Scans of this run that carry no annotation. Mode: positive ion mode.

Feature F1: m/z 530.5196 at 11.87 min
  158.9615 (15)
  161.1202 (10)
  216.9126 (6)
  226.9497 (52)
  249.2018 (6)
  289.1402 (6)
  362.9238 (12)
  430.9072 (10)
  465.9821 (7)
  466.9602 (4)
  528.1154 (7)
  528.5381 (14)
  530.5240 (100)

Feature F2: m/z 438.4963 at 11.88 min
  164.9193 (7)
  186.8928 (9)
  324.2400 (7)
  355.3105 (8)
  371.1582 (7)
  372.1788 (8)
  436.4193 (5)
  438.5016 (100)

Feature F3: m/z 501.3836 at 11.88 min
  158.9615 (16)
  184.8784 (11)
  216.9214 (5)
  226.9498 (100)
  227.9556 (12)
  228.9636 (8)
  252.8678 (10)
  294.9359 (16)
  295.1070 (6)
  320.8570 (8)
  362.9276 (19)
  362.9673 (8)
  363.9273 (5)
  388.8456 (8)
  430.9132 (9)
  431.9170 (8)
  499.3511 (15)
  501.3853 (9)

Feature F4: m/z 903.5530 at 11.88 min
  90.9790 (11)
  158.9581 (21)
  226.9495 (100)
  294.9431 (26)
  362.9341 (41)
  404.1109 (11)
  430.9098 (20)
  498.8870 (12)
  524.4899 (11)
  524.8546 (11)
  566.8814 (18)
  625.2665 (21)
  634.8663 (30)
  702.8624 (33)
  770.8411 (23)
  838.8257 (17)
  898.2006 (12)
  903.5562 (42)

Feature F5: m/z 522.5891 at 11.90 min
  158.9651 (5)
  184.8877 (5)
  226.9732 (6)
  252.9077 (7)
  254.2783 (5)
  270.1549 (6)
  270.2661 (7)
  271.3306 (5)
  320.8612 (8)
  330.8469 (6)
  386.1819 (7)
  388.9365 (6)
  441.2917 (6)
  479.2621 (6)
  480.5135 (6)
  483.3580 (6)
  520.5840 (11)
  522.5919 (100)

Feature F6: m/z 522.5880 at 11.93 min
  135.1173 (8)
  184.8848 (6)
  226.9525 (7)
  243.9420 (7)
  253.0088 (10)
  254.2831 (7)
  347.2308 (6)
  362.9258 (7)
  383.3588 (8)
  430.9270 (12)
  464.5165 (7)
  492.5331 (7)
  501.3269 (8)
  520.3117 (10)
  520.3731 (7)
  520.4639 (7)
  520.5770 (20)
  522.5934 (100)

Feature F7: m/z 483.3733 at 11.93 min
  153.0953 (7)
  172.1122 (7)
  199.8075 (7)
  205.0826 (48)
  226.9488 (19)
  240.2752 (6)
  256.3025 (6)
  268.2996 (6)
  279.1919 (16)
  382.2878 (7)
  401.7340 (6)
  441.2942 (16)
  442.2953 (12)
  479.3183 (10)
  480.5463 (100)
  481.2933 (8)
  481.5511 (72)
  483.3782 (59)

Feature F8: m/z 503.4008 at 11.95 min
  90.9774 (8)
  184.8859 (14)
  185.8934 (9)
  197.9806 (10)
  226.9530 (8)
  227.9520 (6)
  230.9337 (6)
  252.8840 (7)
  321.8655 (7)
  332.9467 (8)
  333.8298 (7)
  388.8544 (13)
  432.3816 (7)
  441.3674 (8)
  500.5242 (9)
  501.3358 (12)
  501.5277 (9)
  503.4076 (100)

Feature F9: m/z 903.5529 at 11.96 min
  158.0181 (12)
  158.9642 (14)
  226.9508 (100)
  227.9563 (13)
  294.9409 (29)
  362.9246 (24)
  430.9159 (16)
  498.8956 (19)
  566.2531 (14)
  566.8855 (22)
  581.2782 (18)
  583.2796 (11)
  625.2644 (21)
  634.8666 (19)
  702.8770 (19)
  703.8609 (11)
  759.9327 (13)
  770.8574 (22)

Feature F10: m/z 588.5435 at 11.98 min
  200.9457 (39)
  226.9548 (100)
  279.1834 (36)
  281.1989 (43)
  362.9338 (45)
  382.0877 (37)
  414.3200 (39)
  430.9187 (41)
  453.9137 (41)
  456.8440 (51)
  481.4281 (46)
  529.2904 (37)
  566.9060 (54)
  584.7990 (43)
  585.4323 (78)
  586.4189 (48)
  586.5253 (58)
  586.6027 (43)

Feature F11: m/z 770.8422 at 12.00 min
  90.9755 (8)
  158.9629 (37)
  159.9672 (10)
  195.0038 (9)
  226.9497 (100)
  227.9551 (14)
  243.9426 (9)
  249.9194 (8)
  329.2491 (9)
  353.2136 (9)
  362.9268 (36)
  430.9112 (40)
  498.8963 (34)
  535.2397 (8)
  566.8912 (40)
  634.8741 (46)
  702.8643 (9)
  706.6053 (8)

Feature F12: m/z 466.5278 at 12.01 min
  158.9642 (5)
  207.9556 (4)
  215.2528 (3)
  226.9524 (4)
  226.9945 (6)
  242.2863 (5)
  288.2686 (5)
  357.1485 (5)
  362.9229 (4)
  387.2235 (6)
  421.6676 (6)
  464.5093 (4)
  466.5316 (100)

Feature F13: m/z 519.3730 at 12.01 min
  167.0687 (37)
  178.9686 (38)
  200.8644 (47)
  226.9476 (64)
  242.2420 (40)
  243.9461 (78)
  262.7801 (39)
  270.3115 (36)
  294.9403 (54)
  362.9267 (36)
  385.1700 (39)
  450.2092 (41)
  453.1195 (39)
  516.3917 (53)
  517.2824 (39)
  517.3531 (54)
  517.5142 (69)
  519.3787 (100)

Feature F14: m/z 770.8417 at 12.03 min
  158.9619 (37)
  226.9495 (100)
  227.9466 (12)
  362.9249 (26)
  371.1797 (8)
  430.9147 (44)
  431.9111 (8)
  498.8934 (44)
  503.4106 (9)
  513.4360 (9)
  566.8835 (38)
  571.0225 (11)
  634.8676 (12)
  702.8525 (8)
  704.8785 (8)
  706.6329 (8)
  767.6730 (10)
  770.8440 (11)

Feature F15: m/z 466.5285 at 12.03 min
  158.9599 (4)
  167.9279 (6)
  214.2524 (4)
  226.9516 (7)
  242.2819 (7)
  352.8086 (5)
  362.9250 (4)
  435.5339 (4)
  451.5500 (5)
  464.5150 (9)
  466.5327 (100)

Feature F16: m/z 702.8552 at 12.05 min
  156.9879 (7)
  158.9606 (52)
  226.9470 (100)
  236.0996 (9)
  294.9388 (14)
  307.2255 (9)
  362.9212 (28)
  367.1680 (7)
  389.8449 (7)
  430.9109 (66)
  431.9093 (16)
  433.9279 (7)
  491.1447 (7)
  498.8969 (17)
  566.8934 (14)
  567.8832 (10)
  634.8649 (13)
  700.3342 (8)

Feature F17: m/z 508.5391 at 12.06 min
  158.9692 (4)
  236.8066 (5)
  240.2771 (5)
  242.2960 (4)
  243.9533 (5)
  256.2607 (8)
  257.2699 (5)
  270.3069 (4)
  284.2910 (5)
  299.3263 (4)
  326.3494 (4)
  340.3466 (4)
  363.9220 (4)
  432.4449 (4)
  441.2872 (4)
  449.3069 (5)
  506.5502 (6)
  508.5407 (100)

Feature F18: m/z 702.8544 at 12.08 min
  79.0699 (8)
  158.9642 (46)
  226.9509 (100)
  228.9494 (7)
  250.0131 (8)
  294.9405 (12)
  296.0960 (8)
  307.2059 (9)
  362.9243 (22)
  430.9113 (75)
  431.9225 (14)
  498.9000 (24)
  498.9586 (8)
  542.8676 (8)
  563.3365 (9)
  566.8843 (28)
  567.8854 (13)
  700.6586 (11)

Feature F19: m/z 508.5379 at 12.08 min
  102.0868 (4)
  226.9498 (4)
  256.2603 (8)
  284.2909 (5)
  326.3340 (4)
  371.1561 (3)
  439.1453 (4)
  441.2905 (6)
  442.2853 (4)
  446.8905 (4)
  451.2010 (4)
  470.3490 (4)
  476.2900 (3)
  506.2696 (5)
  506.4333 (4)
  506.5212 (7)
  506.5588 (5)
  508.5424 (100)

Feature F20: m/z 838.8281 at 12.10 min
  158.9630 (26)
  226.9502 (100)
  227.9485 (9)
  294.9431 (14)
  342.9381 (9)
  362.9238 (33)
  430.9128 (67)
  431.9137 (10)
  498.9024 (20)
  566.8876 (66)
  567.8954 (12)
  634.8671 (40)
  634.9346 (9)
  702.8629 (63)
  703.8723 (12)
  704.8714 (9)
  706.6363 (16)
  770.8452 (25)

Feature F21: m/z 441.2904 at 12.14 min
  200.9523 (11)
  209.1344 (11)
  248.9768 (11)
  270.9316 (12)
  275.1678 (11)
  280.8759 (13)
  307.2318 (11)
  362.9280 (12)
  366.3404 (10)
  379.9309 (10)
  431.9523 (14)
  438.4323 (12)
  438.4966 (100)
  439.0966 (11)
  439.1508 (12)
  439.3052 (12)
  439.4666 (19)
  439.5061 (56)

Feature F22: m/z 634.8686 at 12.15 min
  158.9634 (25)
  226.9503 (100)
  292.9709 (4)
  294.9344 (14)
  354.2848 (4)
  362.9241 (96)
  363.9235 (6)
  430.9138 (81)
  431.9144 (15)
  432.9194 (5)
  482.5040 (5)
  482.5169 (4)
  498.9040 (21)
  535.5037 (7)
  566.8885 (16)
  624.8704 (4)
  631.4486 (6)
  632.4432 (5)

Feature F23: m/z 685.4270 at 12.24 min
  158.9641 (6)
  226.9513 (13)
  228.9390 (4)
  288.1404 (4)
  294.9383 (7)
  312.8669 (4)
  362.9181 (5)
  369.3749 (4)
  379.9228 (5)
  430.9144 (8)
  466.5211 (4)
  581.8171 (4)
  619.5349 (5)
  682.6185 (5)
  683.4398 (4)
  683.5707 (4)
  683.6321 (7)
  685.4340 (100)

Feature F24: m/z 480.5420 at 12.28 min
  205.0880 (6)
  226.9529 (8)
  227.1398 (7)
  240.2679 (5)
  243.9369 (6)
  254.2772 (7)
  294.9416 (6)
  295.1057 (6)
  385.2610 (5)
  430.9023 (5)
  439.2844 (6)
  441.2877 (6)
  461.4412 (5)
  477.4832 (10)
  478.2305 (6)
  478.3882 (5)
  478.4274 (5)
  480.5466 (100)

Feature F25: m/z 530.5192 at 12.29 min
  144.0489 (11)
  158.9595 (23)
  226.9475 (88)
  227.9539 (18)
  294.9349 (11)
  308.3114 (9)
  363.9259 (8)
  364.9289 (9)
  417.7419 (8)
  430.9123 (16)
  431.8945 (9)
  488.8888 (11)
  489.4831 (8)
  496.3235 (9)
  527.3835 (8)
  528.1589 (9)
  528.5430 (15)
  530.5198 (100)

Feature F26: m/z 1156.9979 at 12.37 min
  158.9664 (5)
  226.9492 (21)
  344.1991 (5)
  362.9310 (6)
  430.9182 (6)
  492.2536 (6)
  494.5636 (100)
  495.4088 (5)
  495.5652 (37)
  498.9065 (6)
  685.4496 (5)
  839.8384 (8)
  1037.7683 (4)
  1085.8354 (4)
  1092.7404 (4)
  1105.7196 (5)
  1134.7239 (6)
  1157.0105 (9)

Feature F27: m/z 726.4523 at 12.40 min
  685.4354 (100)
  686.4379 (46)
  687.4397 (10)
  688.4416 (2)

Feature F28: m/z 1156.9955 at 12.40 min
  158.9632 (6)
  226.9512 (19)
  294.9677 (4)
  331.1768 (3)
  362.9227 (5)
  384.4008 (4)
  430.9075 (5)
  432.9033 (3)
  494.5626 (100)
  494.6512 (6)
  494.7320 (3)
  495.5677 (36)
  496.5776 (6)
  497.3953 (5)
  498.3900 (4)
  498.5793 (3)
  498.9030 (4)
  1157.0032 (6)

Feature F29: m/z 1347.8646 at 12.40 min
  226.9515 (9)
  362.9224 (11)
  430.9095 (6)
  498.9123 (4)
  566.8914 (5)
  635.8813 (4)
  638.8247 (4)
  685.4359 (100)
  686.4344 (57)
  687.4465 (11)
  687.9061 (5)
  688.4382 (5)
  701.4305 (4)
  703.4636 (4)
  726.4742 (4)
  1176.2762 (4)
  1276.1382 (4)
  1347.8788 (15)

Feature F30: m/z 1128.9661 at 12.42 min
  134.0209 (4)
  158.9603 (6)
  226.9487 (16)
  280.1986 (4)
  380.8891 (4)
  459.3765 (6)
  460.3853 (4)
  463.3921 (4)
  466.2609 (5)
  466.5327 (100)
  467.5390 (35)
  467.6736 (5)
  468.5381 (8)
  685.4329 (4)
  686.4239 (6)
  686.4350 (4)
  1108.9838 (4)
  1128.9738 (9)

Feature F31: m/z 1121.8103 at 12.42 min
  226.9536 (5)
  227.9524 (4)
  279.1947 (18)
  280.1962 (5)
  362.9321 (4)
  363.9285 (4)
  430.9066 (5)
  459.3779 (100)
  459.4765 (4)
  460.3822 (60)
  461.3860 (11)
  466.5324 (13)
  472.9050 (4)
  566.8868 (4)
  685.4347 (54)
  685.5789 (5)
  686.4406 (25)
  687.4457 (10)

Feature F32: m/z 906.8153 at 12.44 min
  158.9640 (11)
  160.0285 (8)
  218.9111 (8)
  226.9487 (100)
  243.9300 (8)
  320.8628 (7)
  362.9282 (22)
  430.9124 (9)
  437.1666 (9)
  461.3246 (8)
  498.8970 (15)
  631.2464 (8)
  634.8789 (22)
  635.8917 (12)
  702.8641 (29)
  770.8420 (29)
  771.8501 (7)
  772.8646 (8)

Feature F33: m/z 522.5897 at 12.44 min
  158.9627 (8)
  216.9190 (7)
  226.9524 (11)
  236.1195 (7)
  242.2574 (9)
  245.1143 (7)
  256.2679 (9)
  270.3151 (8)
  362.9116 (6)
  388.8546 (11)
  388.9407 (6)
  451.2062 (7)
  455.3038 (6)
  459.3773 (6)
  478.5395 (6)
  507.5370 (6)
  520.5695 (11)
  522.5924 (100)

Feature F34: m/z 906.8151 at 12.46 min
  158.9633 (20)
  226.9523 (100)
  241.1258 (9)
  362.9252 (36)
  430.9148 (54)
  498.8999 (8)
  566.8832 (37)
  567.8853 (10)
  613.2491 (10)
  634.8751 (54)
  636.8876 (12)
  702.8661 (20)
  770.8518 (60)
  771.8282 (14)
  838.8448 (16)
  840.8090 (10)
  903.6531 (9)
  904.6365 (16)

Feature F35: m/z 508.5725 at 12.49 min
  148.0312 (18)
  158.9626 (23)
  212.2348 (18)
  232.1371 (28)
  233.1129 (16)
  256.2553 (28)
  279.1712 (16)
  302.1877 (19)
  310.9206 (19)
  439.2603 (21)
  441.3074 (25)
  442.2898 (20)
  445.1786 (20)
  447.8998 (26)
  505.3132 (16)
  505.4267 (100)
  506.4305 (89)
  506.5619 (21)

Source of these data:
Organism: Cyanobacteria
Acquired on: maXis
Preparation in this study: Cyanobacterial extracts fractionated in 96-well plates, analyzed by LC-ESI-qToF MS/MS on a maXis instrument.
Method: LC-ESI-qToF MS/MS, maXis
Dataset: Cyanobacteria
